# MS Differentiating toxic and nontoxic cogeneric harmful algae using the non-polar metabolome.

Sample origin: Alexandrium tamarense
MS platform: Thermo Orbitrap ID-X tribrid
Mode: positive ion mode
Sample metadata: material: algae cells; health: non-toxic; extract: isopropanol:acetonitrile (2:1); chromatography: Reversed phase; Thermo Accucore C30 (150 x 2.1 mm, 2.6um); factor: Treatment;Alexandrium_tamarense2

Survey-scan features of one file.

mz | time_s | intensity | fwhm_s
385.274 | 325 | 1.8e6 | 7
962.708 | 325 | 1.4e6 | 4
761.677 | 325 | 1.0e6 | 9
173.448 | 325 | 1.0e6 | 5
679.470 | 325 | 1.9e6 | 7
907.522 | 325 | 1.2e6 | 5
1566.039 | 325 | 1.1e6 | 3
928.533 | 325 | 9.4e5 | 4
735.734 | 325 | 7.6e5 | 9
632.525 | 326 | 3.8e6 | 7
924.525 | 326 | 1.4e6 | 4
783.597 | 326 | 1.4e6 | 6
173.449 | 326 | 1.1e6 | 8
702.547 | 326 | 8.9e5 | 7
948.671 | 327 | 1.1e6 | 9
968.698 | 327 | 9.0e5 | 8
936.693 | 327 | 8.2e5 | 6
612.535 | 327 | 7.3e5 | 7
923.553 | 327 | 5.4e6 | 4
1330.018 | 327 | 5.2e6 | 4
649.519 | 327 | 2.7e6 | 5
782.593 | 327 | 2.7e6 | 6
693.614 | 327 | 2.2e6 | 6
1010.658 | 327 | 1.8e6 | 4
779.565 | 327 | 1.4e6 | 4
801.607 | 327 | 8.1e5 | 7
891.527 | 328 | 3.6e6 | 4
1325.063 | 328 | 3.2e6 | 4
339.289 | 329 | 3.9e6 | 6
1351.078 | 329 | 2.0e6 | 4
452.483 | 329 | 1.3e6 | 7
764.640 | 329 | 9.5e5 | 4
1356.034 | 329 | 4.0e6 | 5
668.533 | 329 | 2.8e6 | 5
711.567 | 329 | 1.4e6 | 4
705.486 | 329 | 1.3e6 | 6
950.687 | 329 | 1.3e6 | 8
1012.724 | 330 | 3.9e6 | 4
886.677 | 330 | 3.3e6 | 4
956.755 | 330 | 1.5e6 | 6
719.630 | 330 | 1.4e6 | 5
914.708 | 330 | 8.7e5 | 5
970.771 | 330 | 8.4e5 | 5
904.666 | 330 | 7.3e5 | 4
1096.818 | 331 | 1.1e6 | 4
1482.081 | 331 | 8.7e5 | 4
814.632 | 331 | 7.9e5 | 6
593.456 | 331 | 3.4e6 | 4
1082.802 | 331 | 1.8e6 | 4
1040.755 | 331 | 8.9e5 | 4
638.515 | 331 | 8.2e5 | 5
838.634 | 332 | 4.7e6 | 5
815.559 | 332 | 4.0e6 | 6
910.677 | 332 | 8.0e5 | 6
492.405 | 332 | 7.2e5 | 6
792.575 | 332 | 2.8e6 | 4
478.389 | 332 | 1.3e6 | 8
788.583 | 332 | 8.9e5 | 6
616.530 | 334 | 1.2e6 | 5
840.573 | 334 | 8.7e5 | 6
436.342 | 335 | 1.4e6 | 8
733.609 | 335 | 2.0e6 | 5
1011.661 | 335 | 9.5e5 | 4
945.535 | 335 | 8.3e5 | 4
923.553 | 336 | 2.9e6 | 5
891.527 | 336 | 1.3e6 | 5
558.509 | 337 | 3.7e6 | 5
1098.985 | 337 | 1.4e6 | 3
523.472 | 337 | 1.0e6 | 4
1129.956 | 338 | 4.1e6 | 5
1125.000 | 338 | 9.1e5 | 4
1497.171 | 339 | 8.6e5 | 4
549.488 | 340 | 3.0e6 | 3
339.289 | 340 | 7.3e5 | 4
588.499 | 340 | 1.4e6 | 16
285.242 | 340 | 7.3e5 | 6
315.232 | 341 | 1.1e6 | 15
1326.866 | 341 | 9.7e5 | 4
569.617 | 341 | 2.6e6 | 4
1151.016 | 341 | 2.1e6 | 3
1069.982 | 341 | 9.2e5 | 4
673.588 | 341 | 8.1e5 | 4
832.607 | 342 | 2.0e6 | 4
1048.000 | 342 | 1.5e6 | 3
693.614 | 342 | 1.4e6 | 6
605.454 | 342 | 7.3e5 | 4
715.527 | 342 | 2.5e6 | 5
962.011 | 342 | 1.5e6 | 3
778.598 | 342 | 1.3e6 | 4
871.786 | 342 | 8.4e5 | 7
920.697 | 342 | 7.5e5 | 5
503.491 | 342 | 7.4e5 | 6
988.724 | 343 | 3.8e6 | 5
507.525 | 343 | 3.1e6 | 4
639.496 | 343 | 2.6e6 | 4
526.567 | 343 | 1.5e6 | 6
1205.987 | 343 | 1.4e6 | 3
738.603 | 343 | 1.2e6 | 5
594.630 | 343 | 1.1e6 | 4
582.630 | 343 | 5.4e6 | 5
1232.003 | 343 | 1.0e6 | 4
665.512 | 344 | 5.0e6 | 4
733.609 | 344 | 4.0e6 | 8
1058.802 | 344 | 2.9e6 | 5
1072.818 | 344 | 1.8e6 | 5
688.588 | 344 | 1.6e6 | 4
1016.755 | 344 | 1.6e6 | 5
643.530 | 344 | 1.0e6 | 4
755.591 | 345 | 2.6e6 | 4
849.517 | 345 | 1.6e6 | 4
778.667 | 345 | 1.5e6 | 4
1420.049 | 345 | 7.8e5 | 3
907.522 | 346 | 3.4e6 | 5
942.549 | 346 | 2.7e6 | 4
766.577 | 346 | 1.9e6 | 6
820.714 | 346 | 1.0e6 | 4
912.693 | 346 | 8.0e5 | 5
1026.653 | 346 | 5.1e6 | 5
1040.669 | 346 | 3.3e6 | 5
938.541 | 346 | 3.3e6 | 4
961.530 | 346 | 1.4e6 | 6
982.771 | 346 | 8.4e5 | 6
658.577 | 346 | 7.4e5 | 5
686.572 | 347 | 3.9e6 | 5
707.593 | 347 | 1.5e6 | 5
1038.739 | 348 | 4.1e6 | 5
1108.817 | 348 | 4.3e6 | 5
1122.833 | 348 | 2.8e6 | 4
1066.770 | 348 | 2.6e6 | 4
1043.695 | 348 | 9.0e5 | 5
566.551 | 349 | 9.5e5 | 6
812.619 | 350 | 1.1e6 | 5
672.593 | 350 | 4.7e6 | 5
806.591 | 350 | 9.3e5 | 5
649.517 | 351 | 4.2e6 | 5
616.551 | 351 | 1.1e6 | 4
758.222 | 351 | 3.7e6 | 5
568.530 | 352 | 3.0e6 | 5
614.514 | 352 | 1.3e6 | 5
523.472 | 352 | 3.2e6 | 4
540.499 | 352 | 1.6e6 | 4
545.454 | 352 | 1.1e6 | 5
575.503 | 352 | 1.1e6 | 4
638.572 | 352 | 1.0e6 | 6
1208.003 | 353 | 2.1e6 | 4
436.342 | 356 | 1.6e6 | 34
636.556 | 356 | 3.0e6 | 4
641.512 | 356 | 8.1e5 | 4
958.771 | 359 | 3.0e6 | 5
972.786 | 359 | 2.1e6 | 4
762.603 | 359 | 2.0e6 | 5
888.693 | 359 | 1.9e6 | 5
916.724 | 359 | 1.7e6 | 5
660.556 | 361 | 2.5e6 | 6
629.550 | 362 | 5.0e6 | 4
351.253 | 362 | 2.4e6 | 4
1280.075 | 362 | 1.6e6 | 4
982.771 | 364 | 8.3e5 | 6
1022.802 | 364 | 2.6e6 | 6
943.663 | 364 | 1.1e6 | 6
912.693 | 364 | 7.4e5 | 7
1008.786 | 365 | 3.9e6 | 6
966.739 | 365 | 2.6e6 | 6
614.514 | 365 | 1.4e6 | 6
642.546 | 365 | 1.1e6 | 7
938.708 | 366 | 3.6e6 | 6
1282.082 | 367 | 7.2e5 | 4
610.541 | 368 | 2.0e6 | 6
902.708 | 368 | 9.3e5 | 5
615.496 | 368 | 8.9e5 | 6
907.664 | 368 | 8.3e5 | 4
930.739 | 368 | 8.4e5 | 5
584.525 | 368 | 8.0e5 | 4
1006.713 | 369 | 7.6e5 | 4
687.604 | 369 | 7.0e5 | 4
832.606 | 370 | 3.3e6 | 5
565.567 | 371 | 5.1e6 | 5
652.672 | 371 | 4.8e6 | 5
666.687 | 371 | 4.3e6 | 5
1054.684 | 371 | 2.8e6 | 5
610.625 | 371 | 1.9e6 | 5
966.572 | 371 | 1.5e6 | 5
820.606 | 371 | 8.9e5 | 5
1068.700 | 372 | 2.0e6 | 5
878.687 | 372 | 8.7e5 | 8
808.609 | 372 | 7.1e5 | 6
636.556 | 372 | 2.3e6 | 5
957.679 | 372 | 8.9e5 | 7
830.687 | 373 | 1.3e6 | 4
594.546 | 373 | 1.1e6 | 4
952.724 | 373 | 1.0e6 | 7
760.609 | 373 | 1.0e6 | 5
980.755 | 373 | 9.3e5 | 7
844.703 | 374 | 8.7e5 | 4
566.514 | 374 | 8.2e5 | 4
788.640 | 374 | 7.2e5 | 5
736.588 | 374 | 7.7e5 | 7
958.771 | 377 | 8.0e5 | 4
1060.818 | 377 | 1.4e6 | 4
990.739 | 377 | 1.1e6 | 4
1074.833 | 377 | 8.2e5 | 4
888.692 | 377 | 7.4e5 | 4
616.509 | 378 | 1.4e6 | 5
784.666 | 378 | 9.5e5 | 7
713.590 | 378 | 9.4e5 | 3
925.488 | 379 | 4.4e6 | 4
1030.603 | 379 | 1.5e6 | 4
965.480 | 379 | 9.1e5 | 5
1044.619 | 379 | 8.8e5 | 4
880.703 | 379 | 1.7e6 | 4
959.493 | 379 | 1.6e6 | 4
942.739 | 379 | 1.5e6 | 5
830.630 | 379 | 1.2e6 | 4
712.588 | 380 | 3.6e6 | 5
984.786 | 380 | 3.1e6 | 4
914.708 | 380 | 3.1e6 | 4
810.624 | 380 | 2.0e6 | 4
894.718 | 380 | 1.0e6 | 5
838.655 | 380 | 7.4e5 | 4
669.546 | 380 | 7.1e5 | 6
714.603 | 380 | 3.3e6 | 4
644.561 | 380 | 2.8e6 | 4
908.755 | 380 | 2.7e6 | 4
838.677 | 380 | 2.4e6 | 4
998.802 | 380 | 2.1e6 | 4
922.771 | 380 | 1.7e6 | 4
900.729 | 380 | 1.6e6 | 4
866.708 | 380 | 1.3e6 | 4
940.724 | 380 | 1.2e6 | 5
966.739 | 380 | 9.8e5 | 5
836.640 | 380 | 8.5e5 | 5
691.527 | 381 | 5.2e6 | 6
938.708 | 381 | 1.5e6 | 4
1010.802 | 381 | 1.4e6 | 4
906.718 | 381 | 1.0e6 | 6
1022.802 | 381 | 8.7e5 | 5
1024.817 | 381 | 8.0e5 | 4
660.556 | 382 | 2.4e6 | 6
1008.786 | 382 | 1.4e6 | 4
747.625 | 383 | 2.2e6 | 6
964.724 | 383 | 7.5e5 | 9
1034.802 | 383 | 7.3e5 | 6
906.661 | 384 | 2.2e6 | 4
478.389 | 384 | 2.3e6 | 41
672.593 | 384 | 2.0e6 | 4
866.630 | 384 | 1.5e6 | 4
883.585 | 384 | 1.2e6 | 4
1166.787 | 384 | 8.3e5 | 4
820.607 | 384 | 7.8e5 | 4
911.745 | 385 | 1.4e6 | 4
1054.684 | 385 | 1.1e6 | 4
1070.823 | 385 | 1.0e6 | 4
1068.700 | 385 | 9.0e5 | 3
1092.738 | 385 | 4.2e6 | 3
952.703 | 385 | 1.1e6 | 4
720.662 | 386 | 1.7e6 | 4
762.709 | 386 | 1.5e6 | 4
880.723 | 386 | 9.4e5 | 3
857.648 | 386 | 9.3e5 | 3
788.661 | 386 | 7.4e5 | 4
697.586 | 387 | 2.6e6 | 4
854.630 | 387 | 1.2e6 | 6
1380.913 | 387 | 8.1e5 | 5
883.664 | 387 | 7.7e5 | 3
832.241 | 387 | 3.5e6 | 4
852.693 | 387 | 1.6e6 | 4
878.708 | 387 | 1.1e6 | 4
1155.047 | 388 | 3.0e6 | 3
551.503 | 388 | 2.3e6 | 4
723.601 | 388 | 1.5e6 | 4
960.786 | 388 | 9.0e5 | 3
746.677 | 388 | 8.7e5 | 4
701.619 | 388 | 5.1e6 | 4
890.708 | 388 | 2.5e6 | 3
904.703 | 388 | 1.3e6 | 12
872.698 | 388 | 1.1e6 | 5
680.583 | 388 | 8.1e5 | 4
1181.063 | 389 | 5.3e6 | 3
313.274 | 389 | 2.5e6 | 4
878.687 | 389 | 1.9e6 | 7
640.588 | 389 | 9.1e5 | 4
920.698 | 389 | 7.3e5 | 7
922.714 | 389 | 1.9e6 | 8
339.289 | 389 | 1.7e6 | 4
392.288 | 389 | 1.6e6 | 6
1104.063 | 389 | 1.6e6 | 3
595.530 | 389 | 1.1e6 | 4
710.593 | 389 | 1.0e6 | 4
946.713 | 389 | 9.7e5 | 15
896.698 | 389 | 7.9e5 | 6
743.559 | 390 | 3.5e6 | 4
940.723 | 390 | 3.2e6 | 4
525.488 | 390 | 1.9e6 | 4
642.525 | 390 | 9.3e5 | 4
1338.081 | 390 | 8.6e5 | 3
542.514 | 390 | 1.8e6 | 4
736.609 | 390 | 1.1e6 | 4
766.635 | 390 | 1.0e6 | 5
596.645 | 391 | 3.2e6 | 5
648.593 | 391 | 3.2e6 | 4
610.661 | 391 | 2.2e6 | 4
902.687 | 391 | 1.6e6 | 12
535.556 | 391 | 1.4e6 | 4
1010.802 | 391 | 1.3e6 | 4
612.592 | 391 | 9.4e5 | 4
794.687 | 391 | 7.3e5 | 5
903.563 | 391 | 1.9e6 | 4
730.598 | 391 | 1.8e6 | 4
643.528 | 391 | 1.2e6 | 4
1238.050 | 391 | 1.2e6 | 3
864.693 | 391 | 1.1e6 | 7
790.656 | 391 | 1.1e6 | 5
895.621 | 392 | 2.3e6 | 3
769.574 | 392 | 1.1e6 | 3
622.661 | 392 | 7.3e5 | 4
800.604 | 393 | 2.0e6 | 2
918.698 | 393 | 2.0e6 | 4
678.567 | 393 | 1.3e6 | 3
856.703 | 393 | 1.0e6 | 4
667.527 | 393 | 9.1e5 | 3
792.614 | 393 | 7.4e5 | 4
688.588 | 393 | 7.3e5 | 3
681.582 | 393 | 7.2e5 | 6
1254.866 | 393 | 4.5e6 | 3
876.672 | 393 | 2.0e6 | 13
1259.822 | 393 | 7.1e5 | 4
1355.805 | 394 | 1.5e6 | 5
973.509 | 394 | 1.4e6 | 4
1116.771 | 394 | 2.5e6 | 3
1372.832 | 394 | 1.3e6 | 4
950.723 | 395 | 4.2e6 | 3
885.600 | 395 | 3.5e6 | 3
868.645 | 395 | 2.9e6 | 3
964.739 | 395 | 2.6e6 | 3
726.640 | 395 | 1.8e6 | 4
892.645 | 395 | 1.7e6 | 3
826.713 | 395 | 1.4e6 | 4
840.671 | 395 | 1.4e6 | 4
878.687 | 395 | 1.3e6 | 3
907.656 | 395 | 1.0e6 | 3
675.604 | 395 | 1.8e6 | 4
703.564 | 395 | 1.7e6 | 6
728.583 | 395 | 1.7e6 | 3
852.672 | 395 | 1.2e6 | 4
972.729 | 395 | 9.0e5 | 12
804.614 | 396 | 3.5e6 | 4
1000.818 | 396 | 4.8e6 | 4
944.755 | 396 | 2.5e6 | 3
856.645 | 396 | 1.4e6 | 4
921.679 | 396 | 1.4e6 | 4
942.740 | 396 | 1.0e6 | 8
436.342 | 397 | 1.3e6 | 9
492.405 | 397 | 1.2e6 | 12
1012.818 | 397 | 8.2e5 | 8
568.530 | 398 | 5.1e6 | 4
638.608 | 398 | 3.4e6 | 4
478.389 | 398 | 2.9e6 | 11
596.561 | 398 | 2.6e6 | 4
652.624 | 398 | 1.4e6 | 4
573.485 | 398 | 1.4e6 | 3
748.567 | 398 | 9.0e5 | 4
551.504 | 398 | 4.8e6 | 4
971.695 | 398 | 1.9e6 | 3
928.760 | 398 | 1.1e6 | 4
801.607 | 399 | 1.0e6 | 6
822.682 | 399 | 9.6e5 | 4
1062.833 | 399 | 3.3e6 | 4
1076.849 | 399 | 2.5e6 | 4
798.640 | 399 | 1.7e6 | 4
1369.821 | 399 | 1.2e6 | 4
883.643 | 399 | 1.2e6 | 4
1250.917 | 399 | 1.1e6 | 3
1386.848 | 399 | 1.1e6 | 4
1020.786 | 399 | 8.8e5 | 4
903.563 | 399 | 7.1e5 | 6
854.687 | 400 | 1.1e6 | 9
906.776 | 400 | 1.0e6 | 4
1582.138 | 400 | 8.8e5 | 3
948.765 | 400 | 7.3e5 | 8
1092.771 | 400 | 7.2e5 | 4
906.718 | 400 | 2.2e6 | 10
862.713 | 400 | 1.1e6 | 3
1099.709 | 400 | 1.1e6 | 4
618.525 | 400 | 1.1e6 | 4
880.694 | 400 | 1.0e6 | 6
932.734 | 400 | 8.7e5 | 4
730.598 | 400 | 7.4e5 | 3
598.577 | 401 | 2.3e6 | 3
800.604 | 401 | 2.1e6 | 6
688.588 | 401 | 1.9e6 | 4
740.640 | 401 | 9.1e5 | 3
818.630 | 401 | 7.2e5 | 5
692.583 | 401 | 2.6e6 | 3
1120.770 | 401 | 2.2e6 | 4
784.624 | 401 | 1.2e6 | 5
952.739 | 402 | 4.0e6 | 3
910.692 | 402 | 3.5e6 | 3
906.260 | 402 | 3.0e6 | 3
934.692 | 402 | 2.9e6 | 3
976.739 | 402 | 2.6e6 | 3
